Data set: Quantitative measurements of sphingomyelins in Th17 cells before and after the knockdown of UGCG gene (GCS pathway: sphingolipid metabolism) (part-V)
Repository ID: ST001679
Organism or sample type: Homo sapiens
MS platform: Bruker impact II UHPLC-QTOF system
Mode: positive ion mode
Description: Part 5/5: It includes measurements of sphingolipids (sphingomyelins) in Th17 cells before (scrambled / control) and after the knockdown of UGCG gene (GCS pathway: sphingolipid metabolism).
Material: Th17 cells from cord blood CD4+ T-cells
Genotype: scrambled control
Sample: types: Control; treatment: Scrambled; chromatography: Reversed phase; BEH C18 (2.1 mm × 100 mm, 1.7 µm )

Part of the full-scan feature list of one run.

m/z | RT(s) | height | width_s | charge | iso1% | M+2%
883.523 | 334 | 1.7e3 | 9 | 1 | 53 | -
576.262 | 334 | 1.7e3 | 4 | - | - | -
717.462 | 334 | 1.3e3 | 4 | - | - | -
868.483 | 334 | 1.2e3 | 4 | 1 | 45 | -
822.582 | 334 | 1.2e3 | 4 | - | - | -
607.387 | 334 | 3.0e3 | 4 | 1 | 49 | -
847.522 | 334 | 1.0e3 | 15 | - | - | -
377.323 | 334 | 9.8e2 | 39 | - | - | -
861.461 | 335 | 7.4e3 | 5 | 1 | 63 | 26
697.493 | 335 | 5.6e3 | 5 | 1 | 56 | 21
845.488 | 335 | 3.9e3 | 5 | 1 | 63 | -
713.467 | 335 | 3.7e3 | 5 | - | - | -
721.580 | 335 | 3.4e3 | 5 | 1 | 40 | -
657.498 | 335 | 3.3e3 | 3 | - | - | -
658.503 | 335 | 2.3e3 | 7 | 1 | 52 | -
645.342 | 335 | 2.2e3 | 4 | 1 | 41 | -
711.536 | 335 | 1.6e3 | 5 | - | - | -
493.306 | 335 | 1.5e3 | 4 | - | - | -
760.197 | 335 | 4.2e3 | 5 | - | - | -
823.506 | 335 | 4.1e3 | 5 | 1 | 63 | 20
702.478 | 335 | 3.5e3 | 4 | 1 | 49 | -
761.197 | 335 | 3.4e3 | 4 | 1 | 72 | 36
708.548 | 335 | 3.4e3 | 4 | 1 | 37 | -
686.505 | 335 | 2.5e3 | 5 | 1 | 55 | -
696.492 | 335 | 1.7e3 | 5 | - | - | -
800.570 | 335 | 1.0e3 | 9 | - | - | -
593.500 | 336 | 6.0e3 | 5 | 1 | 49 | 10
924.263 | 336 | 5.3e3 | 4 | - | - | -
925.263 | 336 | 5.2e3 | 4 | 1 | 84 | 47
688.517 | 336 | 1.9e3 | 5 | - | - | -
614.379 | 336 | 1.7e3 | 5 | 1 | 42 | -
425.395 | 336 | 1.3e3 | 4 | - | - | -
237.909 | 336 | 1.1e3 | 30 | - | - | -
748.542 | 336 | 3.2e3 | 4 | 1 | 44 | -
465.387 | 336 | 1.4e3 | 4 | - | - | -
481.361 | 337 | 1.9e3 | 5 | 1 | 48 | -
579.430 | 337 | 1.9e3 | 7 | - | - | -
366.137 | 337 | 1.8e3 | 5 | - | - | -
605.373 | 337 | 1.5e3 | 4 | 1 | 33 | -
646.126 | 337 | 1.2e3 | 7 | - | - | -
728.495 | 337 | 2.5e3 | 9 | 1 | 47 | -
712.520 | 337 | 2.3e3 | 10 | - | - | -
614.880 | 337 | 1.2e3 | 4 | 2 | 60 | -
831.688 | 338 | 3.6e3 | 7 | - | - | -
595.408 | 338 | 3.2e3 | 10 | - | - | -
782.504 | 338 | 1.9e3 | 8 | - | - | -
829.673 | 338 | 1.9e3 | 6 | 1 | 57 | -
683.495 | 338 | 1.8e3 | 4 | 1 | 43 | -
657.485 | 338 | 1.6e3 | 3 | - | - | -
747.537 | 338 | 1.0e3 | 10 | - | - | -
770.563 | 338 | 3.8e3 | 11 | 1 | 57 | 20
909.541 | 338 | 1.5e3 | 6 | 1 | 57 | -
725.551 | 338 | 1.3e3 | 5 | - | - | -
467.406 | 338 | 1.3e3 | 8 | - | - | -
559.372 | 338 | 1.1e3 | 4 | - | - | -
523.372 | 339 | 5.2e3 | 6 | 1 | 42 | 18
536.161 | 339 | 3.2e3 | 5 | - | - | -
537.162 | 339 | 2.2e3 | 4 | 1 | 52 | -
533.413 | 339 | 1.3e3 | 8 | - | - | -
832.692 | 339 | 2.0e3 | 7 | 1 | 34 | -
261.100 | 339 | 1.9e3 | 88 | - | - | -
339.285 | 339 | 1.8e3 | 8 | - | - | -
596.411 | 339 | 1.1e3 | 9 | - | - | -
620.460 | 340 | 3.4e3 | 5 | 1 | 44 | 18
624.389 | 340 | 2.3e3 | 4 | 1 | 47 | -
288.056 | 340 | 1.7e3 | 97 | - | - | -
644.489 | 340 | 1.4e3 | 8 | 1 | 40 | -
544.453 | 340 | 9.9e3 | 4 | 1 | 34 | 9
489.311 | 340 | 6.3e3 | 4 | 1 | 34 | 48
549.407 | 340 | 5.5e3 | 4 | 1 | 31 | -
586.433 | 340 | 4.1e3 | 4 | 1 | 52 | -
700.229 | 340 | 2.8e3 | 4 | 1 | 70 | 56
689.382 | 340 | 1.6e3 | 5 | - | - | -
608.416 | 340 | 1.0e3 | 4 | - | - | -
613.514 | 340 | 1.0e3 | 4 | - | - | -
691.380 | 340 | 1.0e3 | 4 | - | - | -
790.533 | 341 | 1.1e4 | 7 | 1 | 47 | -
766.567 | 341 | 3.7e3 | 5 | 1 | 63 | -
542.489 | 341 | 1.5e3 | 5 | - | - | -
507.397 | 341 | 1.5e3 | 7 | 1 | 39 | -
585.351 | 341 | 2.2e3 | 4 | 1 | 31 | 25
636.489 | 341 | 1.4e3 | 6 | - | - | -
463.411 | 342 | 2.2e3 | 4 | 1 | 48 | -
307.031 | 342 | 1.8e3 | 7 | - | - | -
786.501 | 342 | 1.6e3 | 5 | 1 | 48 | -
915.643 | 342 | 1.4e3 | 7 | 2 | 83 | -
412.068 | 342 | 1.4e3 | 96 | - | - | -
547.396 | 342 | 1.2e3 | 6 | - | - | -
719.566 | 342 | 2.3e3 | 6 | - | - | -
556.438 | 342 | 1.6e3 | 118 | - | - | -
576.406 | 342 | 1.1e3 | 10 | - | - | -
479.291 | 343 | 2.7e3 | 4 | 1 | 39 | 47
736.579 | 343 | 2.0e3 | 4 | - | - | -
702.531 | 343 | 9.8e2 | 8 | - | - | -
591.398 | 343 | 2.0e3 | 5 | 1 | 40 | -
575.403 | 343 | 1.3e3 | 6 | - | - | -
822.383 | 343 | 1.1e3 | 3 | - | - | -
717.584 | 344 | 1.0e4 | 7 | 1 | 55 | -
940.517 | 344 | 3.0e3 | 4 | 1 | 64 | -
564.435 | 344 | 2.9e3 | 4 | - | - | -
956.491 | 344 | 2.5e3 | 3 | 1 | 51 | -
713.524 | 344 | 2.5e3 | 15 | - | - | -
385.809 | 344 | 2.3e3 | 3 | - | - | -
590.449 | 344 | 1.5e3 | 2 | - | - | -
394.815 | 344 | 1.5e3 | 3 | 2 | 57 | -
966.534 | 344 | 1.3e3 | 3 | - | - | -
225.205 | 344 | 1.1e3 | 66 | - | - | -
928.446 | 344 | 1.1e3 | 3 | - | - | -
846.535 | 345 | 1.1e4 | 4 | 1 | 50 | -
830.561 | 345 | 9.7e3 | 4 | 1 | 52 | 17
748.522 | 345 | 7.7e3 | 5 | 1 | 55 | -
408.195 | 345 | 7.1e3 | 24 | 1 | 29 | 58
383.327 | 345 | 7.1e3 | 5 | 1 | 34 | -
790.567 | 345 | 5.8e3 | 4 | 1 | 52 | -
870.500 | 345 | 5.4e3 | 5 | 1 | 56 | 59
872.532 | 345 | 4.0e3 | 4 | 1 | 51 | -
548.460 | 345 | 3.3e3 | 3 | - | - | -
387.359 | 345 | 3.1e3 | 5 | - | - | -
574.477 | 345 | 2.5e3 | 4 | - | - | -
898.549 | 345 | 1.7e3 | 4 | 1 | 44 | -
816.548 | 345 | 1.6e3 | 3 | - | - | -
912.470 | 345 | 1.5e3 | 3 | - | - | -
893.631 | 345 | 1.3e3 | 7 | - | - | -
760.462 | 345 | 1.1e3 | 7 | - | - | -
889.509 | 345 | 1.0e3 | 2 | - | - | -
834.594 | 345 | 1.0e4 | 8 | 1 | 54 | -
640.582 | 345 | 9.6e3 | 4 | 1 | 47 | 13
549.483 | 345 | 9.3e3 | 5 | 1 | 43 | 16
523.468 | 345 | 9.2e3 | 4 | 1 | 40 | -
653.545 | 345 | 6.3e3 | 4 | 1 | 52 | -
646.476 | 345 | 5.9e3 | 8 | 1 | 49 | -
526.478 | 345 | 5.6e3 | 4 | 1 | 33 | -
804.605 | 345 | 4.1e3 | 6 | 1 | 61 | -
672.491 | 345 | 3.7e3 | 7 | 1 | 52 | -
666.598 | 345 | 3.6e3 | 4 | 1 | 47 | -
784.505 | 345 | 3.4e3 | 10 | 1 | 48 | -
702.502 | 345 | 3.3e3 | 5 | 1 | 60 | -
750.558 | 345 | 3.2e3 | 4 | 1 | 60 | -
896.436 | 345 | 2.3e3 | 3 | - | - | -
776.572 | 345 | 2.2e3 | 7 | - | - | -
738.534 | 345 | 1.9e3 | 8 | - | - | -
563.499 | 345 | 1.8e3 | 6 | - | - | -
778.589 | 345 | 1.7e3 | 4 | - | - | -
622.474 | 345 | 1.7e3 | 4 | - | - | -
826.583 | 345 | 1.6e3 | 2 | - | - | -
904.436 | 345 | 1.4e3 | 2 | - | - | -
385.342 | 345 | 1.2e3 | 5 | - | - | -
657.442 | 345 | 1.2e3 | 2 | - | - | -
856.577 | 345 | 1.2e3 | 4 | - | - | -
807.554 | 345 | 1.2e3 | 3 | - | - | -
664.455 | 345 | 1.1e3 | 19 | - | - | -
930.443 | 345 | 1.1e3 | 2 | - | - | -
775.539 | 345 | 1.1e3 | 3 | - | - | -
760.507 | 346 | 8.4e3 | 15 | 1 | 46 | -
836.441 | 346 | 7.9e3 | 3 | 1 | 43 | 56
862.456 | 346 | 5.9e3 | 6 | 1 | 51 | -
810.517 | 346 | 4.7e3 | 10 | 1 | 49 | -
852.419 | 346 | 4.5e3 | 4 | 1 | 51 | 80
552.494 | 346 | 4.0e3 | 4 | 1 | 33 | -
404.385 | 346 | 3.6e3 | 6 | 1 | 35 | -
742.569 | 346 | 3.4e3 | 8 | 1 | 43 | -
932.488 | 346 | 3.3e3 | 4 | 1 | 47 | -
678.501 | 346 | 3.3e3 | 5 | 1 | 44 | -
878.432 | 346 | 2.8e3 | 5 | 1 | 43 | -
688.487 | 346 | 2.7e3 | 4 | - | - | -
826.412 | 346 | 2.5e3 | 4 | - | - | -
589.514 | 346 | 2.2e3 | 6 | - | - | -
842.387 | 346 | 2.1e3 | 2 | - | - | -
876.380 | 346 | 2.1e3 | 5 | - | - | -
883.522 | 346 | 2.1e3 | 6 | 1 | 61 | -
888.472 | 346 | 2.0e3 | 3 | - | - | -
828.412 | 346 | 1.8e3 | 3 | - | - | -
844.384 | 346 | 1.8e3 | 2 | - | - | -
922.452 | 346 | 1.8e3 | 6 | - | - | -
860.610 | 346 | 1.7e3 | 7 | - | - | -
868.403 | 346 | 1.6e3 | 3 | - | - | -
904.395 | 346 | 1.6e3 | 13 | - | - | -
871.618 | 346 | 1.5e3 | 6 | 2 | 92 | -
868.352 | 346 | 1.5e3 | 3 | - | - | -
676.486 | 346 | 1.5e3 | 8 | - | - | -
652.486 | 346 | 1.4e3 | 3 | - | - | -
850.539 | 346 | 1.3e3 | 2 | - | - | -
615.530 | 346 | 1.1e3 | 6 | - | - | -
838.492 | 346 | 8.2e3 | 11 | 1 | 58 | 25
826.505 | 346 | 4.1e3 | 8 | 1 | 56 | 53
878.379 | 346 | 2.4e3 | 4 | - | - | -
902.396 | 346 | 1.4e3 | 6 | - | - | -
757.477 | 346 | 1.4e3 | 5 | - | - | -
809.482 | 346 | 1.3e3 | 4 | - | - | -
825.521 | 346 | 1.0e3 | 3 | - | - | -
707.168 | 347 | 3.1e3 | 4 | 1 | 54 | -
706.032 | 347 | 3.0e3 | 5 | - | - | -
691.568 | 347 | 3.0e3 | 4 | 1 | 51 | -
386.375 | 347 | 2.9e3 | 6 | - | - | -
707.277 | 347 | 2.7e3 | 6 | 1 | 60 | -
705.949 | 347 | 2.5e3 | 6 | - | - | -
764.584 | 347 | 2.0e3 | 5 | - | - | -
786.476 | 347 | 1.9e3 | 8 | - | - | -
708.092 | 347 | 1.9e3 | 4 | - | - | -
748.987 | 347 | 1.8e3 | 4 | 2 | 109 | -
708.050 | 347 | 1.6e3 | 4 | - | - | -
412.184 | 347 | 1.5e3 | 3 | - | - | -
709.804 | 347 | 1.2e3 | 3 | - | - | -
884.600 | 347 | 1.0e4 | 5 | 1 | 53 | 17
707.393 | 347 | 7.4e3 | 5 | 1 | 36 | 22
1412.046 | 347 | 4.6e3 | 4 | 1 | 83 | 47
1094.281 | 347 | 4.3e3 | 4 | 2 | 144 | -
707.008 | 347 | 3.6e3 | 5 | 3 | 106 | -
827.467 | 347 | 3.3e3 | 5 | 1 | 77 | 100
706.066 | 347 | 3.2e3 | 5 | - | - | -
705.520 | 347 | 2.6e3 | 4 | - | - | -
707.069 | 347 | 2.6e3 | 4 | 1 | 66 | -
1081.273 | 347 | 2.1e3 | 2 | 2 | 146 | -
1434.027 | 347 | 2.0e3 | 3 | - | - | -
841.468 | 347 | 1.8e3 | 9 | 1 | 81 | -
708.345 | 347 | 1.6e3 | 3 | - | - | -
764.009 | 347 | 1.6e3 | 8 | - | - | -
837.599 | 347 | 1.5e3 | 5 | - | - | -
708.830 | 347 | 1.4e3 | 3 | - | - | -
709.343 | 347 | 1.2e3 | 3 | - | - | -
1438.060 | 348 | 6.6e3 | 3 | 1 | 89 | 44
1107.288 | 348 | 4.4e3 | 4 | 2 | 125 | -
732.285 | 348 | 4.2e3 | 5 | - | - | -
733.028 | 348 | 3.4e3 | 8 | 3 | 106 | -
706.087 | 348 | 3.3e3 | 3 | - | - | -
853.483 | 348 | 3.1e3 | 10 | 1 | 76 | 93
758.772 | 348 | 3.1e3 | 9 | - | - | -
732.173 | 348 | 3.0e3 | 8 | - | - | -
1120.298 | 348 | 2.9e3 | 4 | 2 | 135 | -
1460.042 | 348 | 2.8e3 | 4 | 1 | 88 | -
732.096 | 348 | 2.8e3 | 6 | - | - | -
732.987 | 348 | 2.7e3 | 5 | 3 | 90 | -
733.193 | 348 | 2.6e3 | 10 | 1 | 56 | -
733.094 | 348 | 2.4e3 | 8 | 3 | 213 | -
733.898 | 348 | 2.1e3 | 4 | - | - | -
731.863 | 348 | 2.0e3 | 5 | - | - | -
758.422 | 348 | 2.0e3 | 4 | - | - | -
709.475 | 348 | 1.9e3 | 5 | - | - | -
736.993 | 348 | 1.9e3 | 3 | 2 | 122 | -
733.799 | 348 | 1.9e3 | 4 | - | - | -
758.735 | 348 | 1.8e3 | 9 | - | - | -
815.454 | 348 | 1.8e3 | 4 | 1 | 69 | -
900.573 | 348 | 1.7e3 | 3 | - | - | -
708.252 | 348 | 1.6e3 | 5 | - | - | -
734.957 | 348 | 1.5e3 | 4 | - | - | -
759.404 | 348 | 1.4e3 | 9 | - | - | -
735.202 | 348 | 1.4e3 | 7 | - | - | -
735.442 | 348 | 1.4e3 | 6 | - | - | -
1133.306 | 348 | 1.2e3 | 3 | 2 | 120 | -
731.367 | 348 | 1.2e3 | 3 | - | - | -
755.033 | 348 | 9.9e3 | 5 | 1 | 21 | -
520.505 | 348 | 7.6e3 | 4 | 1 | 43 | -
538.515 | 348 | 4.9e3 | 4 | 1 | 39 | -
732.239 | 348 | 3.7e3 | 6 | - | - | -
1464.075 | 348 | 3.4e3 | 4 | 1 | 103 | 45
707.702 | 348 | 1.9e3 | 7 | - | - | -
707.781 | 348 | 1.8e3 | 7 | 2 | 87 | -
708.703 | 348 | 1.7e3 | 4 | 3 | 83 | -
733.991 | 348 | 1.6e3 | 6 | 3 | 123 | -
707.823 | 348 | 1.6e3 | 4 | - | - | -
763.008 | 348 | 1.4e3 | 7 | - | - | -
1486.055 | 348 | 1.4e3 | 4 | 1 | 109 | -
734.888 | 348 | 1.3e3 | 9 | - | - | -
758.693 | 348 | 1.3e3 | 8 | - | - | -
580.489 | 348 | 1.2e3 | 3 | - | - | -
735.978 | 348 | 1.1e3 | 3 | - | - | -
492.474 | 349 | 7.3e3 | 4 | 1 | 38 | -
732.274 | 349 | 4.2e3 | 6 | 1 | 45 | 36
774.512 | 349 | 2.2e3 | 4 | - | - | -
733.909 | 349 | 2.0e3 | 9 | 3 | 66 | -
510.484 | 349 | 2.0e3 | 3 | - | - | -
734.310 | 349 | 1.8e3 | 6 | 2 | 95 | -
733.681 | 349 | 1.4e3 | 10 | - | - | -
532.466 | 349 | 1.4e3 | 2 | - | - | -
734.990 | 349 | 1.3e3 | 5 | - | - | -
705.320 | 349 | 1.3e3 | 6 | - | - | -
409.379 | 349 | 5.3e3 | 3 | - | - | -
818.600 | 349 | 2.5e3 | 5 | 1 | 57 | -
427.390 | 349 | 2.1e3 | 3 | - | - | -
710.507 | 349 | 1.8e3 | 5 | - | - | -
790.597 | 349 | 1.6e3 | 10 | - | - | -
705.288 | 349 | 1.4e3 | 5 | - | - | -
759.378 | 349 | 1.4e3 | 4 | - | - | -
707.662 | 349 | 1.2e3 | 6 | - | - | -
727.034 | 350 | 3.4e3 | 3 | - | - | -
711.512 | 350 | 1.4e3 | 3 | - | - | -
849.606 | 350 | 1.3e3 | 8 | - | - | -
1105.809 | 350 | 1.0e3 | 4 | 2 | 144 | -
685.560 | 350 | 2.2e3 | 5 | - | - | -
625.515 | 350 | 1.9e3 | 5 | - | - | -
705.045 | 350 | 1.4e3 | 4 | - | - | -
818.563 | 350 | 1.3e3 | 10 | - | - | -
757.483 | 350 | 1.1e3 | 8 | - | - | -
678.538 | 351 | 5.9e3 | 5 | 1 | 47 | -
861.526 | 351 | 5.7e3 | 9 | 1 | 51 | -
704.200 | 351 | 2.0e3 | 5 | - | - | -
703.999 | 351 | 1.9e3 | 5 | 1 | 60 | -
704.135 | 351 | 1.6e3 | 4 | - | - | -
705.138 | 351 | 1.4e3 | 4 | - | - | -
705.108 | 351 | 1.4e3 | 4 | 3 | 136 | -
788.515 | 351 | 1.1e4 | 5 | 1 | 50 | -
762.500 | 351 | 1.1e4 | 4 | 1 | 56 | -
703.917 | 351 | 5.3e3 | 3 | - | - | -
833.478 | 351 | 3.9e3 | 6 | 1 | 55 | 48
810.495 | 351 | 3.7e3 | 5 | 1 | 74 | -
809.512 | 351 | 3.4e3 | 6 | - | - | -
703.261 | 351 | 2.6e3 | 4 | - | - | -
802.440 | 351 | 2.5e3 | 5 | 1 | 45 | 46
804.489 | 351 | 2.4e3 | 7 | 1 | 59 | -
703.213 | 351 | 2.3e3 | 2 | - | - | -
502.494 | 351 | 2.1e3 | 5 | - | - | -
734.027 | 351 | 2.0e3 | 8 | - | - | -
735.029 | 351 | 1.9e3 | 5 | - | - | -
703.093 | 351 | 1.7e3 | 4 | - | - | -
749.019 | 351 | 1.6e3 | 4 | - | - | -
704.904 | 351 | 1.5e3 | 4 | 3 | 87 | -
746.022 | 351 | 1.5e3 | 3 | - | - | -
758.931 | 351 | 1.4e3 | 6 | - | - | -
704.171 | 351 | 1.4e3 | 5 | - | - | -
726.056 | 351 | 1.4e3 | 3 | - | - | -
1091.319 | 351 | 1.3e3 | 2 | 2 | 123 | -
1436.101 | 351 | 1.2e3 | 3 | - | - | -
783.510 | 351 | 1.2e3 | 6 | - | - | -
762.026 | 351 | 9.9e2 | 4 | - | - | -
740.043 | 352 | 6.6e3 | 5 | 1 | 44 | -
638.265 | 352 | 4.4e3 | 4 | 1 | 56 | 41
599.501 | 352 | 2.6e3 | 3 | - | - | -
828.457 | 352 | 2.4e3 | 12 | - | - | -
753.051 | 352 | 2.4e3 | 5 | 2 | 116 | -
778.473 | 352 | 2.1e3 | 4 | - | - | -
832.469 | 352 | 1.7e3 | 6 | - | - | -
703.983 | 352 | 1.7e3 | 4 | 3 | 120 | -
702.535 | 352 | 1.6e3 | 12 | - | - | -
758.874 | 352 | 1.3e3 | 4 | 3 | 96 | -
1119.319 | 352 | 1.2e3 | 3 | - | - | -
1106.811 | 352 | 1.0e3 | 3 | - | - | -
825.446 | 352 | 1.0e3 | 5 | - | - | -
658.506 | 352 | 9.7e2 | 3 | - | - | -
774.537 | 352 | 7.8e3 | 6 | 1 | 49 | 18
743.571 | 352 | 3.0e3 | 3 | - | - | -
590.594 | 352 | 2.3e3 | 5 | - | - | -
583.320 | 352 | 2.0e3 | 4 | - | - | -
925.510 | 352 | 1.9e3 | 5 | - | - | -
731.992 | 352 | 1.5e3 | 4 | - | - | -
949.478 | 352 | 1.5e3 | 5 | - | - | -
733.849 | 352 | 1.4e3 | 6 | 1 | 72 | -
734.681 | 352 | 1.2e3 | 9 | - | - | -
827.592 | 352 | 1.1e3 | 8 | 2 | 78 | -
759.778 | 352 | 1.0e3 | 4 | - | - | -
733.469 | 353 | 3.1e3 | 5 | - | - | -
751.532 | 353 | 2.2e3 | 4 | - | - | -
865.515 | 353 | 1.9e3 | 5 | - | - | -
732.980 | 353 | 1.8e3 | 3 | - | - | -
880.496 | 353 | 1.2e3 | 7 | - | - | -
734.134 | 353 | 1.2e3 | 3 | - | - | -
734.195 | 353 | 1.2e3 | 5 | - | - | -
768.041 | 353 | 5.1e3 | 10 | - | - | -
732.317 | 353 | 3.7e3 | 3 | - | - | -
931.521 | 353 | 1.9e3 | 4 | - | - | -
751.564 | 353 | 1.6e3 | 4 | - | - | -
733.233 | 353 | 1.6e3 | 3 | - | - | -
733.813 | 353 | 1.4e3 | 6 | - | - | -
735.125 | 353 | 1.0e3 | 4 | 2 | 85 | -
877.500 | 354 | 2.2e3 | 8 | - | - | -
781.049 | 354 | 2.2e3 | 6 | - | - | -
580.573 | 354 | 2.0e3 | 5 | - | - | -
732.677 | 354 | 2.0e3 | 11 | - | - | -
778.534 | 354 | 1.5e3 | 4 | - | - | -
810.444 | 354 | 1.2e3 | 4 | - | - | -
735.174 | 354 | 1.0e3 | 5 | - | - | -
864.457 | 354 | 2.5e3 | 5 | - | - | -
894.366 | 354 | 2.2e3 | 5 | 1 | 44 | 55
840.494 | 354 | 1.9e3 | 6 | - | - | -
868.402 | 354 | 1.4e3 | 8 | 1 | 50 | 73
880.437 | 354 | 1.4e3 | 5 | - | - | -
904.451 | 354 | 1.2e3 | 5 | - | - | -
853.434 | 354 | 1.1e3 | 5 | - | - | -
906.477 | 355 | 9.3e3 | 5 | 1 | 48 | 21
599.512 | 355 | 4.5e3 | 4 | 1 | 52 | -
793.587 | 355 | 3.8e3 | 4 | - | - | -
892.368 | 355 | 2.0e3 | 6 | - | - | -
902.396 | 355 | 1.2e3 | 4 | - | - | -
879.439 | 355 | 9.9e2 | 3 | - | - | -
575.499 | 355 | 6.8e3 | 8 | 1 | 49 | -
916.519 | 355 | 5.1e3 | 11 | 1 | 59 | -
686.468 | 355 | 4.3e3 | 4 | 1 | 49 | -
523.468 | 355 | 2.7e3 | 6 | 1 | 37 | -
621.495 | 355 | 2.1e3 | 3 | 1 | 63 | -
637.467 | 355 | 1.8e3 | 9 | - | - | -
922.449 | 355 | 1.5e3 | 6 | 1 | 67 | -
814.567 | 355 | 1.1e3 | 3 | - | - | -
829.672 | 355 | 9.8e2 | 3 | - | - | -
549.483 | 356 | 9.8e3 | 5 | 1 | 42 | -
728.458 | 356 | 5.1e3 | 5 | 1 | 41 | 16
804.525 | 356 | 3.4e3 | 4 | 1 | 52 | -
788.550 | 356 | 3.3e3 | 4 | 1 | 50 | -
875.505 | 356 | 2.8e3 | 7 | 1 | 54 | -
761.486 | 356 | 2.4e3 | 8 | - | - | -
828.486 | 356 | 1.9e3 | 3 | 1 | 60 | 59
933.494 | 356 | 1.8e3 | 10 | 1 | 51 | -
